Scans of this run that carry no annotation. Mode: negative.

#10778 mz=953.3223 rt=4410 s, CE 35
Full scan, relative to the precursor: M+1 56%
	381.4189	5
	395.3523	5
	531.4146	4
	549.1992	10
	562.9765	5
	567.3832	6
	581.4698	6
	597.2578	40
	739.3342	6
	745.4819	4
	755.4256	8
	757.3228	100
	777.3001	67
	811.3379	14
	829.4657	5
	905.2709	6
	909.3829	9
	935.5112	6

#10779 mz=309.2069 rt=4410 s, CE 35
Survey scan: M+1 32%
	165.1788	1
	171.1736	17
	183.1632	3
	185.1878	10
	195.1506	6
	201.1394	9
	209.2084	17
	221.1653	4
	229.2285	4
	239.2784	15
	247.2251	2
	251.1686	2
	263.1970	2
	265.1861	2
	273.3437	8
	281.1647	3
	291.2457	100

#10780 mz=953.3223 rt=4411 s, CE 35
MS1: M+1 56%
	342.1031	16
	354.0446	17
	561.6449	16
	582.4382	24
	597.1899	38
	598.5578	33
	744.5719	19
	756.3204	23
	757.3474	61
	758.3049	100
	777.2219	26
	778.3307	97
	811.0964	25
	858.5247	32
	906.3904	53
	918.7603	23
	932.1256	41
	935.0406	24

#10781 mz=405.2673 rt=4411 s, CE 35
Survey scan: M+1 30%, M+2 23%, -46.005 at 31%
	263.2038	2
	341.3552	20
	343.1773	2
	346.2010	1
	359.3228	100
	360.0531	1
	362.0876	2
	387.3719	8

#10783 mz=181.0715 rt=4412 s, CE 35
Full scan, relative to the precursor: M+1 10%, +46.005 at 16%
	58.9692	5
	70.9348	4
	72.9885	3
	85.0394	5
	86.8931	3
	88.9493	32
	100.9049	42
	112.9799	15
	114.9899	4
	118.8882	36
	125.0111	1
	130.9187	16
	143.0441	13
	149.0493	11
	161.0129	8
	163.0039	100

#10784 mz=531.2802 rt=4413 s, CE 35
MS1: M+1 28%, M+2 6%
	235.2415	3
	249.2973	73
	253.1716	15
	331.1526	2
	380.9306	3
	391.8855	4
	457.2319	3
	468.9658	6
	470.8846	4
	478.4234	3
	485.0358	100
	485.6921	3
	487.3667	6
	494.7333	7
	496.3885	8
	501.7056	4
	504.4169	5
	514.2188	4

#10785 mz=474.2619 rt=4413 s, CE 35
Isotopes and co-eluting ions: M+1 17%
	214.0346	2
	277.2682	100

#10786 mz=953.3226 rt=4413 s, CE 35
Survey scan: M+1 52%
	339.1694	12
	345.3616	11
	550.0811	18
	579.3906	10
	597.4036	54
	598.3017	10
	750.8334	9
	756.1683	31
	757.1703	100
	758.2345	58
	760.0695	35
	777.5547	36
	778.3702	59
	812.0813	13
	906.2844	25
	909.3990	13
	922.8293	10
	935.2579	11

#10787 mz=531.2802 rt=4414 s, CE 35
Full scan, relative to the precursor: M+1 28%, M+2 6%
	245.0752	3
	249.1184	41
	250.2292	43
	254.1898	6
	270.2216	5
	400.0676	2
	412.0098	3
	459.9686	4
	469.2755	6
	472.7922	11
	474.3934	6
	486.1143	100
	486.8152	5
	488.1801	3
	496.4600	17
	497.3061	4
	510.2933	3
	514.4598	4

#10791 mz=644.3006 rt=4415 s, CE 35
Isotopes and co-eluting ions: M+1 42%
	215.1462	3
	254.1235	34
	272.1583	100
	303.9760	2
	306.0399	11
	347.7885	2
	371.2981	25
	480.1766	2
	546.3371	5
	567.2542	4
	570.7426	3
	576.4863	5
	581.7856	2
	597.2358	4
	598.4387	6
	600.2445	6
	612.4852	2
	626.0640	11

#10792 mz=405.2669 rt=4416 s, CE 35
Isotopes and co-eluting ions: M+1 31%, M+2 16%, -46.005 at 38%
	137.1307	1
	335.3737	1
	359.2341	100
	359.9781	1
	361.2971	2
	387.4546	8

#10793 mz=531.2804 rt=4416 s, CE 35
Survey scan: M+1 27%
	249.2271	55
	250.2867	50
	254.0802	17
	286.1879	4
	358.1957	6
	436.2747	8
	448.0392	4
	454.3625	4
	457.7653	7
	460.1505	12
	471.7743	4
	480.1472	7
	485.5875	35
	486.2221	100
	488.1986	7
	496.2884	18
	497.4088	4
	514.7281	16

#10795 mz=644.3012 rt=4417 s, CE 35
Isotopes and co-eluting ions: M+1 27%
	209.9925	4
	252.9924	2
	254.1451	29
	257.9440	2
	272.1245	100
	304.2037	4
	306.2417	16
	371.2907	11
	392.1914	2
	483.2524	2
	530.4927	2
	559.9615	2
	569.3853	5
	585.1268	2
	598.0370	5
	600.2932	4
	627.7119	3
	635.3113	4

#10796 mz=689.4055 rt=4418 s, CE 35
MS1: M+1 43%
	291.1194	42
	493.4244	41
	550.9846	31
	580.9055	39
	587.2328	42
	595.5760	32
	597.2993	33
	601.1102	32
	602.4696	32
	603.1531	32
	628.5057	31
	642.5519	36
	643.4781	79
	645.2039	100
	657.0670	41
	659.6099	61
	666.7549	57
	671.5638	51

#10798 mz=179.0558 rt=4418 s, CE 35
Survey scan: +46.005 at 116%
	59.0842	2
	88.9051	15
	112.9020	11
	116.9850	5
	118.9331	10
	123.0075	2
	124.8860	2
	131.1219	5
	135.0419	1
	137.0004	5
	142.9521	3
	146.8405	2
	149.1111	6
	151.0836	3
	159.0768	5
	161.0568	100
	164.1080	38

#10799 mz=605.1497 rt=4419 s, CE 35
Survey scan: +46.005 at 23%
	269.0833	100
	311.0474	2
	443.2137	5
	455.3628	2
	461.3378	1
	473.1623	33
	538.6267	1
	545.3105	20
	558.3257	9
	559.3190	3
	563.2288	55
	569.4344	1
	587.5925	1

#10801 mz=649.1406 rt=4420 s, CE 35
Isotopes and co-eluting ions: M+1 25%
	183.1027	2
	366.9283	2
	447.3601	2
	461.2327	2
	472.4047	3
	473.4355	4
	492.2063	2
	518.5068	4
	548.1395	2
	550.3743	3
	569.4598	2
	571.9209	2
	573.5204	5
	595.5590	2
	602.1059	4
	605.1953	100
	630.3375	2
	631.2216	3

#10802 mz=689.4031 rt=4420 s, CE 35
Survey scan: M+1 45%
	313.0270	8
	329.0850	13
	334.0806	6
	377.2508	28
	379.3087	6
	436.3340	11
	501.2035	13
	541.6194	7
	547.3420	9
	564.8863	15
	581.1066	24
	597.4883	12
	631.6730	9
	639.4838	6
	642.9631	100
	643.6102	15
	645.1168	26
	670.6873	46

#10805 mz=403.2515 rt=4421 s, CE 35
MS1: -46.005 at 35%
	201.1947	2
	226.8833	2
	283.9962	2
	307.3622	5
	309.2843	3
	319.1164	7
	331.3735	4
	336.9615	2
	339.3364	100
	341.0500	3
	341.7041	3
	357.2428	99
	359.2030	8
	373.1596	4
	375.0304	6
	383.0427	5
	385.3057	66
	393.7356	10

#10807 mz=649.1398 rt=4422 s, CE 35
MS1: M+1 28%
	265.2320	5
	355.0833	3
	363.2743	3
	372.9398	3
	482.8039	3
	532.6272	3
	562.8011	2
	577.2770	1
	581.0372	4
	592.6281	1
	593.6772	8
	604.4594	6
	605.3797	100
	606.7118	3
	607.6432	2
	616.3707	2
	617.5356	5
	631.2324	7

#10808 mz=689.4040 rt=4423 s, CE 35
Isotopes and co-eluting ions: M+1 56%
	201.1126	5
	225.2113	5
	264.1548	7
	397.1354	10
	446.0867	5
	484.3163	9
	524.3246	24
	533.5881	11
	558.7277	6
	570.4535	6
	594.0733	5
	602.3770	13
	606.3007	11
	626.1944	17
	644.0528	100
	646.1634	28
	654.2847	23
	672.4959	38

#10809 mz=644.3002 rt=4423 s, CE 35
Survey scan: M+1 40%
	253.9709	8
	255.0703	4
	272.1130	100
	273.0693	36
	306.1665	7
	307.1378	8
	346.4048	3
	372.3743	5
	413.0964	4
	553.0421	5
	560.9467	7
	580.9140	13
	591.2602	3
	599.3605	9
	609.5224	7
	613.4924	6
	620.1282	3
	626.6843	12

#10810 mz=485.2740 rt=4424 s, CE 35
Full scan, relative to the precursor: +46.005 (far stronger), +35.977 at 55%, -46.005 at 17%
	235.0775	3
	249.1974	100
	253.1613	11
	256.2226	2
	278.0094	1
	280.2260	3
	378.2303	1
	389.1708	3
	409.1582	2
	421.3337	2
	422.7473	1
	424.4347	1
	429.4415	1
	439.0386	3
	449.3330	4
	450.1624	3
	469.3970	13
	470.3249	3

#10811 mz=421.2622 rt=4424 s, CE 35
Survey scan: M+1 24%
	187.0491	5
	199.1816	10
	215.0599	3
	301.1763	4
	321.3997	13
	325.2816	53
	336.9903	6
	341.2438	10
	343.3463	3
	351.3398	7
	353.0219	13
	357.2870	100
	367.2952	4
	374.9792	41
	376.4290	7
	377.4308	5
	403.4981	34
	405.2127	7

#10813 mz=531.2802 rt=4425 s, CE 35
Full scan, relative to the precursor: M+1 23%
	236.2657	3
	251.2589	11
	253.0443	5
	255.1753	3
	313.1982	3
	315.3632	3
	355.4139	3
	379.2387	2
	412.0427	5
	425.0392	3
	448.9969	3
	480.2847	3
	485.0101	6
	485.8502	3
	487.1246	100
	488.9422	5
	490.3160	5
	497.3563	5

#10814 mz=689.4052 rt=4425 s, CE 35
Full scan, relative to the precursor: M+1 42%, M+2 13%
	291.0578	12
	359.6586	37
	423.4302	19
	500.1400	27
	532.9824	9
	536.6808	16
	558.2887	32
	579.3315	11
	597.6320	12
	614.5063	9
	631.3525	15
	640.2338	24
	644.0587	100
	646.1060	32
	648.1801	29
	654.0894	17
	658.4589	12
	672.2134	13

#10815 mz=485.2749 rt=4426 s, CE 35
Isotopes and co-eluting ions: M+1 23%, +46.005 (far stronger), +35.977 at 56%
	205.1497	1
	235.0396	4
	249.1795	100
	253.1505	15
	280.2078	2
	421.3423	1
	423.2520	1
	438.6949	1
	449.2181	2
	467.3030	2
	469.4346	2
	470.2985	2

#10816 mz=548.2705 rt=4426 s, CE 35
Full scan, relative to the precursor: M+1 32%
	276.2505	9
	302.9806	14
	473.3114	44
	474.5090	61
	488.4562	100
	502.4160	30
	505.5078	14
	509.7111	52
	512.3548	61
	516.5654	14
	518.5390	17
	529.8701	90
	530.5305	47
	531.3676	30

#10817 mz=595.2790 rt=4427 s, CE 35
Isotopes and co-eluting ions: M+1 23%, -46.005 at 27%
	207.1127	28
	225.0453	100
	227.1297	21
	299.1920	66
	301.2478	12
	409.3570	15
	413.1713	11
	431.3723	20
	433.2690	12
	449.1692	10
	471.4863	44
	475.2600	14
	517.2856	10
	520.6766	11
	531.0233	28
	551.3256	44
	558.1002	10
	587.5036	18

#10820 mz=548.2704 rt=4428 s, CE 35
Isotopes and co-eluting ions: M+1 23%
	231.2726	32
	237.8488	6
	300.0238	4
	359.3276	30
	370.4043	8
	429.7897	11
	458.8036	10
	474.1310	48
	488.5377	89
	501.9276	18
	504.2977	100
	505.3463	14
	512.5571	48
	516.5793	15
	530.6412	4
	531.5001	32
	532.4530	22

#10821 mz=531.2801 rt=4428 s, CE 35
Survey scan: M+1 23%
	249.2471	54
	250.2922	52
	251.3112	29
	253.2145	12
	254.2669	5
	289.1778	5
	297.3430	4
	326.9825	3
	411.2731	5
	485.2466	9
	486.6672	70
	487.3419	100
	489.0959	11
	497.1476	11
	497.9721	5
	501.2327	10
	514.4338	4
	515.3096	3

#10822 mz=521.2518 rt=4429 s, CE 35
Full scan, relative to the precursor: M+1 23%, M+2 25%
	177.1819	6
	248.8625	5
	293.3336	11
	325.0226	4
	429.0549	14
	447.5057	6
	454.2472	19
	458.6898	4
	459.3278	6
	475.3159	23
	477.4453	3
	483.2192	3
	485.3085	8
	492.2108	5
	493.0773	6
	502.4487	15
	503.4941	100
	505.5832	4

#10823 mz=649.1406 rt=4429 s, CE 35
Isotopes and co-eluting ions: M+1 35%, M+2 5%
	203.1530	4
	315.3916	6
	435.4624	4
	485.3799	5
	487.5465	15
	562.3338	7
	563.7714	9
	577.2546	5
	590.5758	8
	596.8945	15
	604.3990	22
	605.4341	9
	606.3292	100
	614.1636	4
	631.2980	16
	632.2326	17
	633.1679	16
	635.5739	5

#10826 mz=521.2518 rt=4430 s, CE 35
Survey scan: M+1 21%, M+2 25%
	249.0223	31
	270.3222	7
	273.2846	9
	301.0685	8
	343.3478	43
	383.3193	9
	408.4818	16
	437.2905	20
	456.1249	17
	458.4645	12
	459.7659	16
	461.8530	7
	471.5460	6
	476.7498	55
	477.6827	13
	485.0206	46
	502.4838	11
	503.5518	100

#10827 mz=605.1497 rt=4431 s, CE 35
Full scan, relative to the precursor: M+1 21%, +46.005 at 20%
	269.0681	100
	297.9193	2
	311.1426	7
	401.1544	1
	443.1083	4
	473.3063	26
	484.0140	1
	493.6030	2
	508.2420	2
	520.7747	1
	545.3006	29
	558.2748	4
	559.4208	5
	560.2574	1
	563.2602	64
	573.2020	2
	586.8299	4
	587.8422	3

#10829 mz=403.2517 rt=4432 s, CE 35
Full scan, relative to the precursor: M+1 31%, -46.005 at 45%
	157.0829	3
	171.0669	4
	219.0866	4
	247.1691	3
	257.1972	5
	263.2033	5
	271.2289	3
	272.3369	3
	273.7118	5
	288.7126	4
	303.1757	3
	317.3945	3
	339.2663	90
	357.1819	100
	371.2311	7
	384.7758	3
	385.3766	37
	399.3628	4

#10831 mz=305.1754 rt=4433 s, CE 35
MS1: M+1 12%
	105.8893	1
	125.1159	8
	135.1313	24
	189.1868	2
	207.1013	6
	209.0848	5
	221.1639	2
	225.2319	1
	231.0555	2
	233.2308	2
	243.2359	6
	249.1434	91
	259.0071	1
	260.9567	3
	263.1831	7
	269.2047	13
	287.2222	100
	288.0954	1

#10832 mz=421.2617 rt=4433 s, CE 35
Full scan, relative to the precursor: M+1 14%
	187.1201	6
	213.2203	4
	292.9948	6
	335.0803	5
	337.0093	18
	339.3801	11
	343.7888	10
	357.2888	100
	375.2247	39
	376.9324	13
	377.6795	4
	379.4164	12
	385.0749	10
	389.2358	7
	391.1257	4
	403.2522	5
	404.1859	3
	417.1985	3

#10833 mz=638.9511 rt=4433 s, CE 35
	218.8865	1
	269.2002	3
	281.1152	2
	327.3535	1
	331.0542	3
	381.0531	2
	451.0770	1
	464.3281	2
	481.1905	2
	531.1604	100
	546.1775	3
	562.4360	2
	564.7249	2
	575.3824	2
	595.2961	2
	607.2825	4
	608.6358	1
	620.3976	3

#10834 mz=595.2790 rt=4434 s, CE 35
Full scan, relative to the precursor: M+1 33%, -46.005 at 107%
	225.0787	100
	295.1201	15
	299.1208	93
	301.0311	14
	345.2568	11
	451.2349	16
	461.4327	23
	480.5855	18
	482.5641	29
	487.1664	14
	518.8431	11
	531.0740	43
	533.1691	20
	548.6032	12
	549.4344	14
	550.7128	13
	551.3546	12
	563.3135	11

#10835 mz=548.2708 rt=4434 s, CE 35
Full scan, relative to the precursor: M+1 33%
	415.3380	20
	419.2603	20
	435.1669	25
	440.0729	24
	450.2342	12
	457.5110	59
	459.2526	31
	465.0493	12
	469.3109	20
	475.4275	100
	477.2388	14
	503.1511	76
	504.7859	45
	505.4913	16
	511.3121	21
	513.4190	8
	522.6772	15
	531.1733	30

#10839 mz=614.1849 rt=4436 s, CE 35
	291.2047	26
	295.2931	52
	313.3885	18
	327.0540	22
	337.2250	15
	363.1882	19
	415.1860	24
	429.2567	18
	466.6607	13
	514.2940	32
	524.2748	26
	551.2924	12
	566.8925	36
	568.0808	77
	569.4911	12
	588.5429	46
	595.4260	100
	596.8184	17

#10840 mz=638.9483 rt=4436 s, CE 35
	280.9999	2
	331.1235	3
	343.0400	2
	380.9239	4
	385.1530	2
	473.1857	3
	484.2610	2
	531.0391	100
	563.2213	4
	581.4464	2
	593.4839	1
	595.5157	4
	602.1375	3
	602.9313	2
	606.3285	3
	607.0854	9
	616.5628	2
	620.3622	2

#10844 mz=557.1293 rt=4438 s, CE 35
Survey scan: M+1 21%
	163.1308	2
	229.0783	2
	275.2679	2
	325.1395	2
	328.2715	2
	346.1555	12
	347.2692	2
	370.1418	2
	396.4521	2
	399.2717	2
	423.5028	2
	469.1672	10
	481.8358	2
	510.7426	2
	513.2620	100
	538.6946	2
	539.2963	2
	539.9911	2

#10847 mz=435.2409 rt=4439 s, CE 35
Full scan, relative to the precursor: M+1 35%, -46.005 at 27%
	173.9066	15
	181.2234	14
	250.9465	20
	303.3409	36
	306.3754	17
	317.7360	25
	339.3459	22
	357.1852	20
	374.9525	18
	377.1620	41
	380.4036	13
	389.0799	100
	390.2050	19
	391.2280	29
	398.0881	16
	416.6635	16
	417.2818	65
	420.3900	19

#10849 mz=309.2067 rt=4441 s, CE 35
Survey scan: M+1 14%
	171.1186	1
	183.1395	5
	201.0862	2
	204.9495	2
	209.0431	5
	221.1681	12
	223.1774	2
	229.2134	3
	233.2274	1
	239.1970	7
	247.1619	2
	251.2431	2
	265.2024	4
	273.1799	5
	281.2355	3
	291.2138	100

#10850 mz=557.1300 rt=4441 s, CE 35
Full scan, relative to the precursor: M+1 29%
	163.0509	1
	243.1740	2
	268.2060	3
	311.2380	1
	334.0354	1
	341.3443	1
	346.1144	16
	346.8522	5
	369.2713	2
	397.0522	1
	461.1058	2
	471.2628	4
	495.2507	2
	510.9440	1
	513.1223	100
	528.8690	1
	539.1304	3
	541.6052	3

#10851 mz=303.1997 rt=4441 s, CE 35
	285.2195	100
	287.2680	2

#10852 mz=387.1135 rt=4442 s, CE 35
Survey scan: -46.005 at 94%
	162.9590	3
	258.8766	1
	290.8270	1
	297.9669	2
	327.0014	4
	341.1854	100
	342.9537	4
	345.2807	1
	350.2073	2
	351.3159	3
	353.3857	1
	359.2756	1
	368.3501	2
	369.3747	8
	371.3509	8

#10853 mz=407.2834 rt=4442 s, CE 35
	274.0590	1
	302.3212	1
	310.9737	8
	327.6794	1
	336.2411	3
	339.0870	2
	343.3611	19
	359.2935	2
	361.2403	29
	371.2007	3
	387.1985	1
	389.3539	100

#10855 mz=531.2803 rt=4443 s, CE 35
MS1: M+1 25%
	249.2613	57
	253.1252	13
	331.0899	2
	358.0527	1
	484.5129	3
	485.1846	100

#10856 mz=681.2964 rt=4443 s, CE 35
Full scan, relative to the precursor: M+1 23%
	247.1232	4
	330.9829	5
	509.1382	52
	551.0792	100
	570.6716	11
	593.0513	99
	594.5502	19
	605.9529	6
	610.9188	5
	618.9905	9
	621.5468	5
	635.1213	40
	636.2127	14
	637.2438	36
	645.2291	21
	645.8801	4
	649.5082	9
	662.8336	34

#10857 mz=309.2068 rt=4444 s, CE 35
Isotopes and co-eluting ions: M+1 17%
	171.0182	1
	177.1090	2
	183.1631	4
	185.1450	1
	195.1525	3
	209.1885	3
	221.2657	12
	223.2410	2
	225.1196	1
	229.2050	3
	239.1922	11
	249.2526	1
	251.1268	3
	263.0020	3
	265.3182	3
	273.1918	5
	291.2252	100

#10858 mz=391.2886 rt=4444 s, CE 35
	223.2272	1
	243.1818	1
	264.9918	2
	293.2627	2
	323.0478	1
	327.2610	7
	331.2959	3
	337.2258	1
	345.2398	100
	347.2679	2
	352.9160	2
	363.3726	1
	373.3478	9
	374.1766	2

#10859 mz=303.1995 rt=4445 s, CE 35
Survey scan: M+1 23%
	285.1767	100
	287.1810	2

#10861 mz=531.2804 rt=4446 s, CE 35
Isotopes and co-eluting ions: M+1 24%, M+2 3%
	249.2086	67
	253.1510	6
	331.1081	1
	347.3256	2
	359.0458	1
	381.1694	4
	480.2692	1
	485.0534	100
	485.7078	2
	486.8725	1
	495.7928	1
	513.4039	2
	515.2642	1

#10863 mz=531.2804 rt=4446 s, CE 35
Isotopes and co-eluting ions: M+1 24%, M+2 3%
	220.0365	2
	249.2674	16
	254.3132	3
	310.9907	2
	338.2307	1
	360.3629	2
	388.3224	1
	398.2061	4
	400.4224	2
	424.9203	2
	439.3179	2
	463.8943	4
	486.1500	100
	496.2066	7
	497.2532	3
	505.2781	2
	514.4319	3
	515.2422	2

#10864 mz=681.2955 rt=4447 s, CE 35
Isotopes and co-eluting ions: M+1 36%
	291.2485	3
	329.1795	5
	436.2032	4
	445.2088	4
	480.4426	3
	506.9183	3
	509.1829	35
	551.0851	80
	567.4587	3
	593.1071	100
	610.2068	4
	620.4370	5
	621.2365	7
	634.6906	15
	635.3145	13
	637.4450	17
	662.6549	3
	663.3979	8

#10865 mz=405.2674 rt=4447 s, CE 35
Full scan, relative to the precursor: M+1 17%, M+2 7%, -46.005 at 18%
	243.1246	2
	313.6617	3
	321.1938	3
	324.9267	2
	341.3558	30
	359.3148	100
	360.7688	1
	376.9540	1
	387.3328	9

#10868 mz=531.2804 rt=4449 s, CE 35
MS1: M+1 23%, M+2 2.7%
	189.2202	3
	221.2077	2
	250.1906	33
	282.2291	2
	315.3505	2
	453.2546	2
	457.4750	2
	461.1516	8
	479.2424	3
	485.3464	8
	486.2556	100
	488.4094	9
	494.4173	2
	496.3464	13
	497.4105	2
	513.5444	2
	514.2798	21
	517.0900	2

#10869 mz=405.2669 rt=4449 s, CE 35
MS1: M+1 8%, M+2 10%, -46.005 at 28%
	307.0813	2
	315.2113	1
	341.3435	20
	359.2256	100
	360.9798	2
	387.3529	13

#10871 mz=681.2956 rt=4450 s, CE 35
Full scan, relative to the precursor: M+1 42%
	213.1322	5
	449.7138	6
	468.1545	19
	484.5324	8
	508.9031	5
	510.2840	22
	527.5173	16
	551.2220	57
	552.1255	70
	593.1013	25
	594.0949	100
	599.0195	7
	608.3630	9
	610.7209	7
	620.4611	7
	636.0662	20
	638.1280	13
	664.5867	19

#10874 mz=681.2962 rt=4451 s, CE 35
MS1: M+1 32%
	431.4746	7
	466.9359	13
	509.2741	19
	510.1004	24
	518.2239	17
	535.1568	9
	538.8586	6
	551.3367	61
	552.1315	91
	581.7744	9
	593.4640	41
	594.0681	100
	635.3067	26
	635.9651	47
	636.5969	8
	655.7245	12
	663.4363	12
	664.7549	21

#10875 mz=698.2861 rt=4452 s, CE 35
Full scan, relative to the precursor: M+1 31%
	254.7698	17
	274.2932	27
	414.8821	25
	435.1306	15
	458.2146	27
	461.4515	15
	502.3908	14
	524.3023	39
	531.2476	23
	565.4402	30
	596.6328	24
	612.2977	18
	613.9214	14
	651.5090	39
	652.5971	14
	653.8419	52
	680.2151	100
	683.8638	24

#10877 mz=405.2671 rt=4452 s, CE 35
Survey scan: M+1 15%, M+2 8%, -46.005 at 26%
	213.1113	1
	276.3322	1
	293.0862	3
	310.9731	10
	315.2423	2
	329.3240	5
	341.3270	1
	343.2493	23
	353.3875	2
	359.7644	1
	361.2577	35
	363.2425	3
	366.3583	1
	370.9541	2
	379.3281	1
	389.3621	100
	390.3683	1

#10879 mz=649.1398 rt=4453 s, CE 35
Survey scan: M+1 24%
	327.0714	4
	412.1993	1
	467.5466	3
	475.3986	1
	500.6532	2
	518.4721	1
	532.5196	2
	549.2903	2
	605.3425	100
	613.3569	5
	631.0765	12
	639.9259	5

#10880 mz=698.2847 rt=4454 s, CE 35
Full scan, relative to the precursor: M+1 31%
	215.2456	45
	314.1105	46
	351.2509	71
	367.3256	84
	368.3999	76
	409.4177	50
	413.2744	37
	419.2083	39
	501.3217	55
	502.2397	46
	520.4327	100
	521.9938	56
	585.5959	59
	590.1985	57
	652.3483	39
	654.0947	47
	666.5181	79
	679.5753	60

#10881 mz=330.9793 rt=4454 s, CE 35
	125.0484	1
	171.1306	3
	193.0417	1
	205.2329	1
	216.7720	4
	230.2311	2
	231.1609	1
	234.9861	3
	235.9496	2
	246.9703	3
	267.0749	3
	269.1136	2
	285.1338	21
	287.3359	7
	297.0553	3
	311.2975	2
	312.3357	11
	313.2903	100

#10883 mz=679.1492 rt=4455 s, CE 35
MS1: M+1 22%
	309.2626	3
	381.3109	2
	427.3237	2
	429.1295	4
	443.4616	5
	451.2204	2
	520.4203	2
	533.4099	1
	575.1392	3
	605.1293	2
	614.9802	3
	624.7958	4
	635.2202	100
	642.6091	2
	643.5213	4
	647.2751	3
	658.5018	2
	670.0624	3

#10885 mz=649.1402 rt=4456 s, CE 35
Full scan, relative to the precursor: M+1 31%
	259.9662	1
	353.2854	2
	374.2415	2
	469.2999	1
	523.4385	2
	564.3343	4
	569.1294	2
	573.8168	1
	578.1778	3
	581.2937	3
	587.4848	2
	602.5779	5
	604.6165	5
	605.3543	100
	609.3049	3
	613.3407	9
	615.5836	3
	631.3030	3

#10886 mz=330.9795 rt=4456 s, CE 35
	180.8329	2
	204.0126	1
	211.2344	1
	230.2233	1
	233.1839	3
	234.9730	6
	243.2334	3
	263.2610	2
	271.0398	2
	273.0709	1
	285.0582	16
	287.2141	10
	295.2691	3
	313.3589	100
	315.3046	6

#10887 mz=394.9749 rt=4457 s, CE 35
	277.1559	1
	311.2362	7
	331.1279	100
	335.1885	1
	348.7541	5
	350.8564	1
	376.1892	2
	377.2878	3

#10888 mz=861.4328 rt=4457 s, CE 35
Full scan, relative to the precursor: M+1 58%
	273.1524	16
	348.3337	10
	417.2724	34
	436.8704	10
	460.1057	21
	562.4515	16
	625.9420	59
	633.2855	15
	773.2154	11
	785.3271	49
	796.7053	17
	814.0896	31
	815.0398	24
	816.5956	38
	825.4073	22
	831.2814	37
	843.3383	100
	853.9535	20

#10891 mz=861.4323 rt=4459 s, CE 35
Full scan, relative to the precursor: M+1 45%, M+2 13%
	278.1866	8
	565.7233	19
	585.3961	6
	616.4585	14
	668.2275	12
	697.1703	17
	725.1826	19
	741.0930	7
	775.9935	8
	777.2424	15
	785.1430	8
	793.3439	7
	801.4827	12
	814.9163	35
	842.7948	100
	843.7031	13
	845.0708	9
	847.2572	15

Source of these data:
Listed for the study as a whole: Petroselinum crispum, blank sample
Acquired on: LTQ-FT (Thermo Fisher Scientific)
This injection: treatment: cultivation shelf grown; organism: Petroselinum crispum; cultivar: Paramount; tissue: shoot
Title: LC-MS analysis of parsley
